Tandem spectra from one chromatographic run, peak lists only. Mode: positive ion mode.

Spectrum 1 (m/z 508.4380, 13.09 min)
strong (>30%): 467.352
medium (5-30%): 89.065 133.084 197.122 300.306 334.058 467.387 468.358 469.358 490.420

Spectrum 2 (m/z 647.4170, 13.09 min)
strong (>30%): 265.112 348.190 364.848 392.663 419.193 422.196 460.390 476.425 489.345 643.971

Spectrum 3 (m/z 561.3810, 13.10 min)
strong (>30%): 167.070 177.134 250.162 281.048 314.161 395.975 414.962 453.243 543.414 546.354

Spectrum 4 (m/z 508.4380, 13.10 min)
strong (>30%): 467.339 467.359 468.353
medium (5-30%): 86.110 89.058 153.133 236.039 271.067 298.220 508.445

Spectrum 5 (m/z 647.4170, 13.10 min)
strong (>30%): 296.220 394.757
medium (5-30%): 321.190 348.142 455.385 464.909 490.371 629.487 629.742 630.540

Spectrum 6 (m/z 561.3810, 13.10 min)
strong (>30%): 151.149 157.110 185.164 223.130 306.207 333.123 334.208 439.830 464.362 516.200

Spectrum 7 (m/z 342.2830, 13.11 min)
strong (>30%): 111.118 257.034 271.221 286.309 302.090
medium (5-30%): 137.099 157.106 173.127 271.250 284.241

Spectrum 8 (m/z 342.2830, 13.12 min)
strong (>30%): 111.121 174.133 188.127 189.137 193.193 205.155 259.092 272.219 275.127 301.069

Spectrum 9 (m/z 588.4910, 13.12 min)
strong (>30%): 250.186 265.263 282.282 292.752 527.483 570.510 570.542
medium (5-30%): 527.354 552.496 588.495

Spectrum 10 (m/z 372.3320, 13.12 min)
strong (>30%): 70.076 130.072 189.132 258.226 267.011 313.289 332.310
medium (5-30%): 145.110 298.095 358.314

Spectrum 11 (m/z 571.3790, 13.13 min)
strong (>30%): 315.159
medium (5-30%): 316.164 571.372
weak (<5%): 134.095 383.071

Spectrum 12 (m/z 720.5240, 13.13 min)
strong (>30%): 101.096 109.113 118.972 179.113 348.138 563.518 665.454 675.443 679.444 710.252

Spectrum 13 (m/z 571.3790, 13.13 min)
strong (>30%): 315.156
medium (5-30%): 315.177 316.158 316.169 316.182 520.488 527.464 571.377
weak (<5%): 170.098 386.304

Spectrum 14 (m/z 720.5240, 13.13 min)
strong (>30%): 720.533
medium (5-30%): 425.328 430.266 441.747 458.312 560.289 621.410 639.296 677.466 679.456

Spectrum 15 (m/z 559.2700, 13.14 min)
strong (>30%): 139.038 204.089 260.145 443.765 500.468 514.267 518.238 523.373 526.849 539.316

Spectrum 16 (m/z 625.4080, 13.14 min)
strong (>30%): 133.110 194.071 270.190 297.039 344.916 407.349 425.218 461.341 498.131 567.347

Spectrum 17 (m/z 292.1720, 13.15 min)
strong (>30%): 91.053 105.076 135.086 149.024 210.034 220.120 247.145 249.169 263.166 275.054

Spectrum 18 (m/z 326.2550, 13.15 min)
strong (>30%): 97.106 109.108 189.167 212.164 213.150 214.130 227.173 228.144 285.090 285.294

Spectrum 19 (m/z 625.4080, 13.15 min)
strong (>30%): 115.073 277.220 355.299 456.371 457.353 481.356 565.470 584.417 607.502 620.550

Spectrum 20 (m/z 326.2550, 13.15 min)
strong (>30%): 198.138 213.156 217.162 255.203 284.203 285.107 326.251
medium (5-30%): 166.107 185.118 188.110

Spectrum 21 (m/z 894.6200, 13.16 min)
strong (>30%): 299.258
medium (5-30%): 300.258 311.254 535.480 536.479 681.415
weak (<5%): 125.132 279.025 285.244 311.267

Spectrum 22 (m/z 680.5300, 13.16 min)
strong (>30%): 262.250 262.261 263.259 645.464 680.527
medium (5-30%): 280.262 441.324 447.298 519.514 645.496

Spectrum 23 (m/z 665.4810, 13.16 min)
strong (>30%): 115.078 293.078 317.176 369.326 431.123 529.462 605.452 625.549 626.339 644.928

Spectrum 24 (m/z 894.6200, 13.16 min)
strong (>30%): 299.258
medium (5-30%): 300.270 311.264 535.475 536.473 649.318
weak (<5%): 311.247 387.270 468.733 894.627

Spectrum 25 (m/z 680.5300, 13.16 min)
strong (>30%): 262.255
medium (5-30%): 263.268 500.488 520.508 533.369 645.472
weak (<5%): 160.127 500.503 502.509 610.893

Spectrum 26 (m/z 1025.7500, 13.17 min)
strong (>30%): 107.085 144.006 350.226 559.288 573.953 595.161 674.411 798.164 821.545 926.779

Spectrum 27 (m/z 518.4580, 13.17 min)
strong (>30%): 262.251 262.269
medium (5-30%): 95.088 151.155 263.255 263.267 280.270 310.244 333.219 418.379

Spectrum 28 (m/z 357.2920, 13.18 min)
strong (>30%): 68.060 81.074 83.083 97.103 191.190 204.090 246.228 299.152 324.998 357.295

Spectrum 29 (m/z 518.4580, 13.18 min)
strong (>30%): 181.056 262.250 262.263 280.285
medium (5-30%): 280.260 281.059 317.258 405.388 483.369 518.455

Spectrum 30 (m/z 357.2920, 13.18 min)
strong (>30%): 95.085 116.055 116.063 161.042 175.116 191.092 224.108 274.165 287.221 299.094

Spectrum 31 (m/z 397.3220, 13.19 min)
strong (>30%): 95.085 95.092 107.092 107.107 109.103 166.999 185.117 287.134 357.321 397.321

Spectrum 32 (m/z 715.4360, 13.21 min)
strong (>30%): 133.088 133.098 281.069 293.205 311.211 503.306 503.331 517.479 575.490 575.510

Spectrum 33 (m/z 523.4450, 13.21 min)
strong (>30%): 81.072 95.084 95.089 97.099 109.100 111.120 137.131 151.146 191.183 207.222

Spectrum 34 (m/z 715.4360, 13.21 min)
strong (>30%): 715.435
medium (5-30%): 131.065 336.296 363.280 408.307 460.326 461.389 528.279 633.952 682.762

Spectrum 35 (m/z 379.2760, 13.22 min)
strong (>30%): 83.086 95.087 98.987 135.118 137.136 152.157 163.161 165.166 298.312 303.306

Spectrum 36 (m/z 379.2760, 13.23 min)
strong (>30%): 98.983 109.102 149.140 161.130 163.146 169.104 179.177 259.255 361.209 361.377

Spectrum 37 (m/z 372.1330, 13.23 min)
strong (>30%): 266.999 268.008
medium (5-30%): 73.046 168.058 233.164 266.789 268.996 355.071
weak (<5%): 95.087 149.044

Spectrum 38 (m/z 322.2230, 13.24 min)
strong (>30%): 265.023 281.052
medium (5-30%): 109.107 133.067 251.167 282.050
weak (<5%): 250.177 252.189 283.053 293.212

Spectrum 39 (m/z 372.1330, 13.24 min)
strong (>30%): 267.001 355.074
medium (5-30%): 73.047 133.020 174.090 179.973 267.996 268.007 282.051
weak (<5%): 200.800

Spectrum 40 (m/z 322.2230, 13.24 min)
strong (>30%): 265.019 281.049 282.058
medium (5-30%): 224.143 248.990 250.156 261.019 266.033 282.044 292.126

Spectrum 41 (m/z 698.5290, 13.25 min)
strong (>30%): 264.266 518.499 518.522
medium (5-30%): 264.279 272.265 506.497 519.505 520.505 536.508 537.527

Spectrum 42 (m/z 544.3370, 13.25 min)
strong (>30%): 125.104 199.154 380.005 444.355 462.232 504.451 525.437 526.355 527.446 537.966

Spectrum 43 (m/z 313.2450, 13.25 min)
strong (>30%): 95.085 97.106 109.107 131.078 162.082 183.136 212.042 255.105 267.001 297.143

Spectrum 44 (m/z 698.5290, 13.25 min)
strong (>30%): 264.268 264.285 518.488 518.503 519.493
medium (5-30%): 99.051 252.278 506.510 520.504 521.543

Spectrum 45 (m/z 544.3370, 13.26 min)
strong (>30%): 93.073 227.198 271.171 405.364 457.430 483.477 503.457 504.336 504.472 528.410

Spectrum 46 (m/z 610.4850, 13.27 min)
strong (>30%): 152.108 252.195 252.208 326.230 592.491
medium (5-30%): 124.112 152.118 326.247 592.526 593.527

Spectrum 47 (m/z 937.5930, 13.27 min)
strong (>30%): 937.584
weak (<5%): 146.110 534.004 577.308 594.523 609.998 710.971 871.563 896.557 921.773

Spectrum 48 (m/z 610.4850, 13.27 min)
strong (>30%): 152.110 170.117 252.196 592.491 592.513
medium (5-30%): 142.129 152.100 253.213 326.226 341.317

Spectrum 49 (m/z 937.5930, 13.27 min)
strong (>30%): 937.585
medium (5-30%): 891.388
weak (<5%): 339.221 379.245 423.280 659.368 659.568 751.062 792.031 853.597

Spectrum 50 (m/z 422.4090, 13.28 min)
strong (>30%): 240.270
medium (5-30%): 81.075 107.085 151.029 201.098 201.161 241.264 241.285 319.348 381.315

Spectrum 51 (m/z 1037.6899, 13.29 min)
strong (>30%): 1037.675
weak (<5%): 183.070 386.008 467.219 749.494 815.954 848.647 879.376 887.565 890.924

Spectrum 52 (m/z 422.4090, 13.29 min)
strong (>30%): 240.268 241.276
medium (5-30%): 203.142 233.227 241.266 293.136 341.218 376.240 377.043 381.324

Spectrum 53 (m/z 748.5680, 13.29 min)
strong (>30%): 99.076 117.092 150.097 226.945 244.176 487.314 517.467 537.474 538.476 704.396

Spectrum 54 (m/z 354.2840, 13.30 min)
strong (>30%): 59.048 115.062 119.068 137.096 173.986 202.181 207.971 212.126 227.151 354.280

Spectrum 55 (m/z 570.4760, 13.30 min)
strong (>30%): 280.263 535.501 552.494
medium (5-30%): 133.092 281.271 301.991 371.226 534.487 534.519 553.503

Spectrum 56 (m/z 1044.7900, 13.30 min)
strong (>30%): 1044.780
medium (5-30%): 227.200
weak (<5%): 227.212 504.453 513.388 563.324 564.160 811.033 1001.682 1036.662

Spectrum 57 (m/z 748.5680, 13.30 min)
strong (>30%): 748.562
medium (5-30%): 129.021 179.117 375.238 411.287 519.943 546.397 623.602 661.435 703.480

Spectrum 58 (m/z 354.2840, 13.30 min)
strong (>30%): 265.149 299.144 322.182 336.208 354.282
medium (5-30%): 100.040 109.103 161.118 240.084 253.108

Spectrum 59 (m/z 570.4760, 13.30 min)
strong (>30%): 262.259 280.266 552.492 552.509 553.495
medium (5-30%): 135.121 177.110 272.257 534.487 553.516

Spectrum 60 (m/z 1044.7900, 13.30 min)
strong (>30%): 1044.782
medium (5-30%): 227.201 484.170
weak (<5%): 224.139 455.291 718.728 798.401 870.617 887.574 887.607

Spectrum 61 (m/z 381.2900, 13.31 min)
strong (>30%): 69.071 105.072 161.103 177.170 331.333 340.355
medium (5-30%): 135.087 143.069 217.157 243.165

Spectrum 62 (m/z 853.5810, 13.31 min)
strong (>30%): 853.579
medium (5-30%): 224.073 355.077 372.100 430.096 795.583
weak (<5%): 223.059 297.090 356.065 431.096

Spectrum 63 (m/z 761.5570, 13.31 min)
strong (>30%): 233.172 270.179 391.303 455.031 489.310 521.376 649.438 703.454 729.012 744.506

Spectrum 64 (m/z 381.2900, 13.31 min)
strong (>30%): 96.091 109.108 110.109 123.120 151.150 340.347 340.365
medium (5-30%): 107.083 199.157 223.093

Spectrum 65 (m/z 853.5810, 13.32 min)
strong (>30%): 853.587
medium (5-30%): 275.228 282.043 431.083 774.467
weak (<5%): 117.095 395.271 703.578 811.065 824.531

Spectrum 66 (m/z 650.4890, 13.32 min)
strong (>30%): 445.408 605.483 650.481
medium (5-30%): 59.041 117.082 330.184 473.560 518.214 588.502 622.255

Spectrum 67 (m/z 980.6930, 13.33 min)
strong (>30%): 980.687
weak (<5%): 331.229 371.129 739.471 812.514 829.403 831.565 940.606 951.138 952.022

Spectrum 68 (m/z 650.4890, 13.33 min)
strong (>30%): 69.075 109.108 177.125 195.107 286.062 299.248 395.221 441.214 567.128 603.406

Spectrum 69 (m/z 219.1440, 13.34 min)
strong (>30%): 119.085 203.144
medium (5-30%): 91.054 121.104 133.100 145.101 160.129 161.098 161.132 204.150

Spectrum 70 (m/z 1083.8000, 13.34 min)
strong (>30%): 1083.813
medium (5-30%): 124.086 144.096 374.190 491.186 813.575 857.197 1041.436

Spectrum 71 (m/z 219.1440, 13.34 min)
strong (>30%): 119.088 203.143
medium (5-30%): 105.072 107.085 121.101 133.100 161.098 161.137 188.120 204.152

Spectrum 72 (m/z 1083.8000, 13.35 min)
strong (>30%): 329.271 341.284 357.257 493.339 530.395 734.766 749.480 803.212 831.514 961.915

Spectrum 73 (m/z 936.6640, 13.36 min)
strong (>30%): 936.657
weak (<5%): 172.120 265.186 622.872 676.295 728.515 833.553 891.918 908.606 928.182

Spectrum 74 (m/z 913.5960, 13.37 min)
strong (>30%): 913.587
weak (<5%): 227.202 228.200 228.211 244.169 345.301 495.363 530.393 543.443 757.599

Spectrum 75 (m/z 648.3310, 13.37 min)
strong (>30%): 137.132 155.111 199.134 262.264 305.193 425.335 508.998 551.352 607.353 607.397

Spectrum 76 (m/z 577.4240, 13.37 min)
strong (>30%): 279.186 310.253 321.188 322.271 335.265 340.172 497.451 519.404 537.377 565.313

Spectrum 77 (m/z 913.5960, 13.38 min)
strong (>30%): 913.590
weak (<5%): 147.115 227.201 466.110 474.771 586.909 631.327 878.722 895.891 901.900

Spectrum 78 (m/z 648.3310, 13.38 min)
strong (>30%): 87.051 102.071 109.100 171.127 198.125 305.237 337.328 413.380 463.320 505.390

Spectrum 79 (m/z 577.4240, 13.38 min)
strong (>30%): 112.121 253.259 301.076 336.293 354.337 376.310 437.404 492.975 493.351 537.353

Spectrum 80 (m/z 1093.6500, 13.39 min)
strong (>30%): 1093.635
medium (5-30%): 736.000
weak (<5%): 296.214 520.189 722.883 742.152 808.299 993.697 1011.917 1077.743

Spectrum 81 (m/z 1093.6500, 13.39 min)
strong (>30%): 677.593 971.771 1048.041
medium (5-30%): 614.498 689.469 739.600 828.581 1011.940 1052.899 1077.760

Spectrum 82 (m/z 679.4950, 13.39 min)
strong (>30%): 119.089 158.021 168.147 320.317 333.030 435.259 447.359 545.359 593.572 625.775

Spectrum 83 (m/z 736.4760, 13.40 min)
strong (>30%): 736.485
medium (5-30%): 117.094 380.330
weak (<5%): 145.133 231.166 233.178 245.142 307.189 608.417 688.444

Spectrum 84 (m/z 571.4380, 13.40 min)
strong (>30%): 209.986 249.202 371.225 421.368 515.442 531.469 535.556
medium (5-30%): 113.096 166.129 537.463

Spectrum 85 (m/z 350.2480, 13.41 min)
strong (>30%): 121.066 150.093 173.137 209.114 209.167 263.129 265.175 305.244 320.139 350.243

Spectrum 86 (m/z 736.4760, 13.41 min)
strong (>30%): 100.120 175.133 291.220 559.067 607.410 700.539 718.586
medium (5-30%): 135.084 560.558 696.480

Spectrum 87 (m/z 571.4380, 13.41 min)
strong (>30%): 90.062 95.088 121.100 123.086 178.123 259.206 293.150 316.168 346.328 537.445

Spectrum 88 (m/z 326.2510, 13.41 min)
strong (>30%): 89.066 101.062 111.036 111.043 225.237 233.804 256.123 265.064 285.051 285.147

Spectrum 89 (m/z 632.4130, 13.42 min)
strong (>30%): 197.110 360.211 382.301 435.787 461.354 574.267 585.226 597.466 604.479 613.426

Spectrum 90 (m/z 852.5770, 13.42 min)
strong (>30%): 852.576
medium (5-30%): 254.059 505.336 835.525
weak (<5%): 161.117 276.139 331.004 795.619 807.412 811.468

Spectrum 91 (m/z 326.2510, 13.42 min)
strong (>30%): 109.100 145.102 185.124 201.144 226.130 241.100 256.112 269.147 282.135 285.095

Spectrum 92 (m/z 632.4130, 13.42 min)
strong (>30%): 175.136 224.175 262.072 281.978 323.240 358.076 363.858 381.212 451.293 545.318

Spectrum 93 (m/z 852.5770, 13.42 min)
strong (>30%): 852.590
medium (5-30%): 253.222 317.069 451.959 452.887 505.342 579.475 605.545 737.533 771.951

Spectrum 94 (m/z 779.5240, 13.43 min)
strong (>30%): 779.530
weak (<5%): 214.159 235.135 270.712 383.310 431.966 440.064 514.667 538.368 612.401

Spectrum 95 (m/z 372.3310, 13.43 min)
strong (>30%): 72.046 112.117 115.058 161.080 171.119 231.022 262.234 266.999 316.264 337.286

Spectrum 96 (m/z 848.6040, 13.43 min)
strong (>30%): 848.607
medium (5-30%): 406.219
weak (<5%): 215.145 563.388 564.399 582.358 639.925 675.470 764.593 841.069

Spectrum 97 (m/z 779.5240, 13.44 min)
strong (>30%): 779.529
medium (5-30%): 297.292 656.921
weak (<5%): 227.200 273.194 352.304 407.256 480.105 621.441 762.492

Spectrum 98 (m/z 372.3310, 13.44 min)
strong (>30%): 57.077 73.047 85.107 107.081 123.118 246.208 268.980 275.216 342.314 346.359

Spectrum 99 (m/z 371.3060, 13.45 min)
strong (>30%): 69.072 95.088 96.094 97.107 109.072 123.123 161.103 221.032 313.302 315.269

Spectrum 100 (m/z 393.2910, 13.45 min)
strong (>30%): 81.066 105.069 121.100 123.124 133.076 151.065 177.105 201.158 205.191 312.327

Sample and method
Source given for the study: cover crops
Preparation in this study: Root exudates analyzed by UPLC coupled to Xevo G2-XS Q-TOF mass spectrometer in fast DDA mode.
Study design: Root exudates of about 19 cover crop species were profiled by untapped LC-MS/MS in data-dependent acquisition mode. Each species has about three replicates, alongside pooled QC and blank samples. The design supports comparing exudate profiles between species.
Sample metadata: material: root exudate
Title: CoverCrop RootExudates LCMS/MS DDA
Repository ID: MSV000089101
